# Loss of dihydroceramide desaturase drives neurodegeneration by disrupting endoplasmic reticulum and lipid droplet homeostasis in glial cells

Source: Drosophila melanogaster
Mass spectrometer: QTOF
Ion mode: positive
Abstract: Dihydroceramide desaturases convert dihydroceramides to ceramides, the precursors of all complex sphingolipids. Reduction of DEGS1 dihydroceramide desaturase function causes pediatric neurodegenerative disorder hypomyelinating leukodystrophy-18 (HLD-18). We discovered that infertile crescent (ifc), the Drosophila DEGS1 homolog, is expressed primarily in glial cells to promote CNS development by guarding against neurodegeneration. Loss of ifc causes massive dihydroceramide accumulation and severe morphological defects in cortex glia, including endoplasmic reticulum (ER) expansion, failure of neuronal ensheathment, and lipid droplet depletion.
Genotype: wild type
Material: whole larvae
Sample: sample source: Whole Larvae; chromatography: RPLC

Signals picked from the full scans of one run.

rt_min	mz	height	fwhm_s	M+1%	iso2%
16.49	577.423	3.1e3	8	39	36
16.49	798.601	1.7e3	7	64	-
16.49	800.475	1.5e3	13	-	-
16.49	570.508	1.5e3	8	48	-
16.50	665.627	3.5e3	17	-	-
16.50	601.405	3.4e3	8	52	-
16.50	598.540	3.2e3	7	48	-
16.50	584.525	2.8e3	8	42	-
16.51	568.458	8.2e3	5	41	-
16.51	282.279	2.7e3	43	-	-
16.51	391.285	1.8e3	25	-	-
16.51	123.088	1.6e3	9	-	-
16.51	678.506	1.5e3	9	38	-
16.52	573.413	1.9e3	6	46	-
16.52	664.623	6.9e3	18	-	-
16.52	574.480	5.8e3	6	-	-
16.52	540.535	3.7e3	24	-	-
16.53	805.631	1.8e3	13	-	-
16.55	228.196	1.4e3	27	-	-
16.56	1476.002	3.6e3	11	98	39
16.56	914.467	2.5e3	14	-	-
16.56	1497.985	1.8e3	9	111	61
16.57	828.474	3.4e3	11	54	17
16.57	355.284	1.6e3	16	-	-
16.57	1476.504	1.5e3	11	244	-
16.58	858.455	1.4e3	10	56	-
16.58	610.483	1.4e3	6	56	-
16.59	776.460	2.2e3	13	57	-
16.59	600.520	1.8e3	15	-	-
16.59	629.554	1.7e3	14	-	-
16.59	822.457	1.5e3	10	-	-
16.59	936.448	1.4e3	10	-	-
16.59	806.481	1.3e3	12	-	-
16.60	896.461	1.9e3	8	44	-
16.62	614.535	2.5e3	13	49	-
16.63	537.391	7.4e3	5	-	-
16.63	558.485	2.0e3	7	-	-
16.63	490.338	1.5e3	32	-	-
16.63	571.466	1.4e3	20	-	-
16.64	516.461	8.5e3	6	32	-
16.64	1057.861	2.4e3	5	68	30
16.64	1019.845	1.7e3	4	66	-
16.64	123.089	1.6e3	8	-	-
16.64	600.552	1.6e3	5	-	-
16.65	311.258	5.9e3	7	23	-
16.65	638.572	2.8e3	3	-	-
16.65	271.227	1.9e3	6	-	-
16.66	481.425	3.1e3	6	-	-
16.66	538.395	2.7e3	5	38	-
16.67	82.913	1.4e3	55	-	-
16.67	810.538	3.8e3	11	58	25
16.68	628.551	3.2e3	13	-	-
16.68	57.070	2.1e3	8	-	-
16.68	800.592	2.0e3	7	67	-
16.68	855.493	1.7e3	10	-	-
16.68	962.464	1.4e3	10	-	-
16.69	940.482	2.0e3	9	-	-
16.69	832.495	1.6e3	8	69	-
16.69	1168.760	1.4e3	6	-	-
16.69	884.470	1.4e3	9	-	-
16.70	829.643	7.6e3	6	60	-
16.70	601.520	7.1e3	6	46	-
16.70	704.522	6.6e3	8	47	-
16.70	724.572	2.8e3	6	55	19
16.70	516.425	2.3e3	7	-	-
16.71	1484.068	6.7e3	4	80	42
16.71	1506.049	5.4e3	4	105	58
16.71	718.571	4.2e3	5	48	15
16.71	1528.031	3.5e3	5	108	56
16.71	1528.534	1.6e3	5	245	-
16.71	1506.548	1.6e3	4	108	-
16.72	580.493	1.0e4	6	39	11
16.72	854.490	3.4e3	9	-	-
16.72	802.476	2.5e3	8	-	-
16.72	556.464	2.2e3	3	-	-
16.72	831.645	1.8e3	7	-	-
16.72	796.527	1.4e3	4	-	-
16.73	542.478	2.6e3	20	-	-
16.73	1550.014	2.0e3	6	105	65
16.75	871.479	1.6e3	10	53	-
16.76	922.476	1.7e3	11	88	-
16.76	504.353	1.6e3	34	-	-
16.76	803.480	1.4e3	8	55	-
16.76	984.447	1.4e3	10	52	-
16.77	88.087	3.1e3	36	-	-
16.78	1199.772	2.5e3	6	70	39
16.78	506.420	1.4e3	33	-	-
16.79	1194.817	3.9e3	6	70	33
16.81	1215.747	4.2e3	5	87	46
16.81	242.918	1.4e3	16	-	-
16.82	80.948	1.5e3	16	-	-
16.82	227.207	1.4e3	17	-	-
16.83	924.269	6.4e3	5	91	78
16.83	85.051	2.9e3	32	-	-
16.83	241.222	2.8e3	15	-	-
16.83	425.215	2.1e3	17	-	-
16.83	226.952	1.7e3	15	-	-
16.83	114.091	1.4e3	17	-	-
16.83	765.571	1.3e3	12	-	-
16.84	951.281	1.7e3	5	86	102
16.84	534.484	1.5e3	6	-	-
16.84	303.226	1.5e3	18	-	-
16.86	225.209	3.6e3	16	-	-
16.86	928.267	2.2e3	5	34	-
16.86	441.298	2.1e3	19	41	-
16.86	201.103	2.0e3	30	-	-
16.86	266.244	1.4e3	17	-	-
16.86	355.242	1.4e3	16	-	-
16.86	239.225	6.9e3	16	-	-
16.86	146.165	4.8e3	28	-	-
16.86	798.600	4.0e3	9	60	20
16.87	726.505	3.0e3	7	-	-
16.87	363.231	2.0e3	17	-	-
16.88	369.257	1.8e3	17	-	-
16.88	748.486	1.5e3	7	-	-
16.89	563.407	4.6e3	14	-	-
16.89	653.626	1.3e3	11	-	-
16.91	113.081	2.6e3	28	-	-
16.91	90.977	2.1e3	17	-	-
16.91	240.229	1.7e3	15	-	-
16.91	198.953	1.4e3	26	-	-
16.91	628.551	3.2e3	6	45	-
16.91	160.181	2.5e3	17	-	-
16.91	652.623	2.4e3	9	-	-
16.91	614.535	2.2e3	7	39	-
16.91	564.411	1.8e3	14	-	-
16.91	768.587	1.5e3	10	60	-
16.92	565.387	8.4e3	6	38	15
16.92	603.425	2.0e3	8	-	-
16.94	734.568	9.9e3	7	43	15
16.95	687.544	8.1e3	6	48	13
16.95	709.525	3.2e3	7	53	-
16.95	110.009	1.5e3	28	-	-
16.96	744.585	3.4e3	7	-	-
16.96	131.112	3.3e3	18	-	-
16.96	155.129	2.4e3	21	-	-
16.97	220.935	2.1e3	18	-	-
16.98	627.438	6.7e3	5	46	-
16.98	317.241	3.7e3	17	-	-
16.98	318.242	1.5e3	18	-	-
17.00	611.464	1.1e4	5	42	-
17.00	606.509	5.5e3	6	43	-
17.00	745.591	1.6e3	8	-	-
17.01	123.090	1.7e3	17	-	-
17.01	521.382	1.4e3	19	-	-
17.02	777.548	8.8e3	5	50	-
17.02	752.521	3.1e3	6	49	-
17.02	793.523	2.1e3	5	55	-
17.03	705.547	1.4e3	6	47	-
17.03	781.556	1.4e3	18	-	-
17.05	918.541	1.1e4	9	-	-
17.05	964.531	2.4e3	9	73	-
17.05	804.621	1.7e3	8	-	-
17.06	801.546	3.6e3	8	-	-
17.06	986.529	2.2e3	10	-	-
17.06	969.501	1.4e3	9	-	-
17.06	971.559	1.4e3	10	-	-
17.06	819.640	9.8e3	9	30	-
17.06	889.686	5.3e3	9	-	-
17.06	980.510	2.7e3	9	-	-
17.06	779.556	2.3e3	9	-	-
17.06	790.556	2.2e3	6	81	-
17.06	844.536	2.2e3	8	74	40
17.06	770.605	2.0e3	6	-	-
17.07	880.535	2.5e3	9	-	-
17.07	1531.148	1.5e3	5	211	-
17.08	1542.143	8.6e3	5	122	50
17.08	1542.645	3.6e3	5	298	-
17.08	1151.364	2.1e3	5	141	-
17.08	828.559	2.1e3	9	60	39
17.08	1204.845	1.5e3	6	102	-
17.09	840.526	1.0e4	8	50	46
17.09	1520.161	8.3e3	5	90	41
17.09	902.518	2.9e3	10	57	-
17.09	1185.352	1.8e3	5	150	-
17.09	981.514	1.6e3	9	-	-
17.09	184.074	1.6e3	6	-	-
17.09	1191.336	1.4e3	5	141	-
17.10	890.689	3.0e3	9	-	-
17.10	958.530	2.9e3	8	51	-
17.10	1196.350	1.9e3	4	138	-
17.10	665.582	1.8e3	11	-	-
17.10	1230.342	1.7e3	7	129	-
17.10	813.553	1.6e3	6	65	-
17.10	780.060	1.6e3	5	-	-
17.10	896.544	1.6e3	8	60	41
17.10	1192.838	1.4e3	5	97	-
17.10	399.771	1.4e3	7	-	-
17.11	919.544	5.3e3	9	30	-
17.11	970.554	3.0e3	10	-	-
17.11	934.521	1.5e3	17	-	-
17.11	847.546	1.5e3	7	74	-
17.11	881.539	1.9e3	8	-	-
17.11	912.524	1.5e3	9	-	-
17.12	883.518	2.5e3	9	62	-
17.12	123.087	1.4e3	8	-	-
17.13	1318.062	2.1e3	4	97	56
17.13	935.525	1.6e3	12	-	-
17.13	576.497	1.4e3	6	-	-
17.15	637.623	4.5e3	6	62	-
17.15	623.608	3.1e3	5	43	-
17.15	1175.363	2.3e3	5	143	-
17.15	580.542	2.2e3	4	44	-
17.15	605.550	1.5e3	7	55	-
17.15	500.482	1.5e3	5	-	-
17.15	594.557	1.4e3	4	60	-
17.15	570.472	5.6e3	8	42	-
17.15	574.459	4.3e3	4	43	-
17.15	575.429	2.0e3	7	43	-
17.15	591.402	1.7e3	5	41	-
17.18	785.085	3.0e3	6	34	-
17.18	1568.159	1.6e3	6	109	74
17.18	1546.175	1.5e3	7	95	53
17.19	827.562	2.7e3	7	-	-
17.19	1006.526	2.2e3	9	-	-
17.19	922.560	1.4e3	8	-	-
17.20	1188.372	2.8e3	5	124	-
17.20	909.534	2.3e3	7	64	-
17.20	946.561	1.6e3	8	-	-
17.20	915.701	4.5e3	7	59	-
17.20	990.546	2.8e3	8	-	-
17.20	892.543	2.4e3	8	-	-
17.21	944.557	9.3e3	8	-	-
17.21	1201.380	6.5e3	4	131	-
17.21	1594.174	3.9e3	4	121	63
17.21	869.547	2.3e3	16	79	65
17.21	906.549	2.3e3	8	85	53
17.21	799.096	1.7e3	4	-	-
17.22	866.541	9.9e3	8	-	-
17.22	748.583	6.2e3	7	50	16
17.22	797.591	6.1e3	5	89	-
17.22	1572.191	4.0e3	4	95	50
17.22	928.534	3.0e3	7	47	-
17.22	996.569	2.4e3	7	74	-
17.22	984.545	2.4e3	8	-	-
17.22	1594.677	2.0e3	4	240	-
17.22	1012.543	2.0e3	9	61	-
17.22	1007.529	1.4e3	9	60	-
17.22	960.531	1.4e3	8	88	-
17.22	770.567	1.4e3	7	-	-
17.23	991.549	1.9e3	8	-	-
17.24	700.528	2.0e3	6	54	-
17.24	854.575	1.6e3	8	-	-
17.24	995.516	1.5e3	8	-	-
17.25	945.560	5.0e3	9	-	-
17.25	798.600	4.6e3	7	-	-
17.25	985.548	1.4e3	8	-	-
17.25	596.489	2.4e3	7	-	-
17.26	285.243	7.1e3	5	26	-
17.26	819.539	1.5e3	7	-	-
17.26	513.451	1.4e3	6	-	-
17.27	495.441	8.6e3	5	33	-
17.27	614.571	3.1e3	4	43	-
17.27	799.608	2.3e3	6	36	-
17.28	1047.877	9.5e3	5	70	29
17.28	803.564	7.9e3	6	52	22
17.28	637.477	1.5e3	9	46	-
17.30	692.523	1.4e3	6	-	-
17.30	603.422	2.1e3	6	-	-
17.30	601.444	1.6e3	9	62	-
17.31	790.560	5.4e3	7	55	22
17.31	812.547	2.2e3	12	51	-
17.32	318.242	1.5e3	9	-	-
17.33	317.241	3.4e3	7	-	-
17.33	225.209	2.8e3	7	-	-
17.33	549.414	1.8e3	11	-	-
17.34	570.472	7.6e3	7	43	15
17.34	591.403	4.5e3	5	34	22
17.35	575.428	6.8e3	6	44	-
17.35	654.566	1.6e3	7	52	-
17.35	226.952	1.5e3	8	-	-
17.35	239.225	5.7e3	8	18	41
17.35	369.258	1.7e3	5	-	-
17.35	90.976	1.6e3	8	-	-
17.35	1073.892	1.4e3	4	-	-
17.37	613.423	2.0e3	4	-	-
17.38	629.434	1.9e3	6	44	-
17.40	608.467	2.6e3	7	47	-
17.40	847.479	1.5e3	9	43	-
17.40	831.492	1.9e3	8	-	-
17.40	605.457	1.4e3	5	-	-
17.41	1099.908	7.6e3	5	76	28
17.41	640.587	7.2e3	7	49	13
17.41	834.599	1.9e3	9	-	-
17.41	916.483	1.7e3	8	-	-
17.42	796.582	7.8e3	9	52	17
17.42	285.243	6.6e3	6	27	-
17.42	539.467	3.3e3	6	49	-
17.42	898.477	1.5e3	9	59	-
17.43	778.476	2.6e3	8	-	-
17.43	764.509	2.4e3	9	-	-
17.43	626.575	2.2e3	6	-	-
17.43	802.491	1.6e3	8	-	-
17.43	1110.776	1.4e3	5	88	-
17.44	612.556	2.1e3	7	-	-
17.44	1121.267	1.5e3	6	149	-
17.45	805.643	9.7e3	6	54	19
17.45	1458.050	9.3e3	5	108	45
17.45	786.515	2.2e3	6	51	-
17.45	763.586	2.0e3	7	-	-
17.45	808.496	1.6e3	8	-	-
17.45	1480.534	2.6e3	5	208	-
17.45	791.625	2.1e3	7	-	-
17.45	1469.040	2.0e3	4	166	-
17.45	149.024	1.9e3	9	-	-
17.45	420.321	1.4e3	21	-	-
17.46	1480.032	4.6e3	6	118	51
17.46	1458.550	2.8e3	4	64	-
17.46	697.654	1.8e3	9	-	-
17.46	651.567	1.6e3	13	-	-
17.46	757.554	1.4e3	14	-	-
17.47	1502.014	2.3e3	6	93	52
17.48	596.489	2.5e3	6	-	-
17.48	860.470	1.4e3	8	-	-
17.49	711.541	7.9e3	7	44	13
17.49	696.650	3.9e3	8	-	-
17.49	830.489	3.4e3	9	-	-
17.53	1462.081	1.5e3	7	95	46
17.53	1484.063	1.5e3	5	100	50
17.54	558.475	3.4e3	4	38	-
17.54	628.550	1.4e3	13	-	-
17.54	642.565	1.4e3	5	-	-
17.55	731.557	1.6e3	7	-	-
17.55	1109.702	1.5e3	6	91	-
17.56	750.583	3.9e3	13	-	-
17.56	1151.939	2.5e3	5	64	29
17.56	802.609	2.4e3	7	51	-
17.57	666.603	8.8e3	7	47	-
17.57	652.586	2.9e3	8	-	-
17.57	565.483	2.9e3	6	55	-
17.57	609.520	2.8e3	9	62	-
17.57	789.600	1.7e3	5	-	-
17.57	850.488	1.5e3	8	-	-
17.58	1488.099	5.4e3	5	89	40
17.58	1510.081	4.6e3	5	103	53
17.58	1532.062	3.1e3	5	120	55
17.58	638.574	2.8e3	5	-	-
17.58	1554.045	1.7e3	5	97	52
17.58	1532.563	1.7e3	4	216	-
17.58	1510.581	1.6e3	3	61	-
17.59	831.658	7.9e3	6	51	19
17.59	790.524	2.7e3	8	-	-
17.59	804.492	2.3e3	8	-	-
17.59	603.530	8.0e3	7	39	14
17.59	624.558	1.9e3	8	-	-
17.59	834.511	1.4e3	8	66	41
17.60	942.498	1.7e3	8	39	-
17.60	653.592	1.5e3	8	-	-
17.60	1171.783	1.4e3	6	87	-
17.61	789.521	8.4e3	9	-	-
17.61	939.822	6.0e3	5	68	25
17.61	765.553	3.7e3	6	-	-
17.61	856.505	3.6e3	9	57	17
17.61	625.579	1.5e3	5	-	-
17.61	846.476	1.4e3	11	-	-
17.62	562.515	7.2e3	13	50	-
17.62	618.486	2.2e3	5	50	-
17.62	668.631	1.4e3	7	-	-
17.63	961.804	7.0e3	6	56	21
17.63	983.860	2.1e3	5	63	-
17.63	924.492	1.8e3	10	43	-
17.63	397.380	1.5e3	13	-	-
17.64	997.874	2.0e3	5	64	-
17.64	506.420	1.9e3	18	-	-
17.64	285.243	1.6e3	6	-	-
17.64	873.494	1.7e3	10	62	-
17.65	549.446	2.4e3	7	-	-
17.67	583.557	3.2e3	6	-	-
17.69	1124.976	3.8e3	5	71	29
17.69	582.554	7.6e3	5	-	-
17.69	751.585	2.5e3	13	-	-
17.70	596.572	8.5e3	7	49	-
17.70	998.288	4.8e3	5	92	79
17.70	549.415	1.4e3	38	-	-
17.71	1098.013	4.1e3	4	76	29
17.71	800.616	3.3e3	13	53	23
17.71	611.608	2.7e3	6	51	-
17.73	577.429	2.4e3	4	-	-
17.73	641.646	2.0e3	5	-	-
17.74	729.563	3.6e3	6	-	-
17.75	1135.716	1.8e3	6	70	-
17.75	52.005	1.7e3	19	-	-
17.75	754.537	1.4e3	9	-	-
17.76	728.560	7.3e3	6	-	-
17.76	577.439	2.3e3	2	-	-
17.76	730.556	1.5e3	9	-	-
17.79	692.619	2.0e3	5	44	-
17.80	311.258	1.7e3	6	-	-
17.81	573.490	2.2e3	8	-	-
17.81	575.466	1.8e3	9	-	-
17.81	337.274	1.6e3	7	-	-
17.87	586.516	2.2e3	7	57	-
17.89	792.595	2.4e3	5	55	-
17.90	752.602	1.5e3	6	49	-
17.94	569.569	1.4e3	16	-	-
17.94	288.922	1.6e3	49	-	-
17.98	813.559	1.8e3	5	44	-
17.98	84.081	1.6e3	22	-	-
17.98	754.535	1.4e3	7	-	-
17.98	792.623	1.4e3	6	61	-
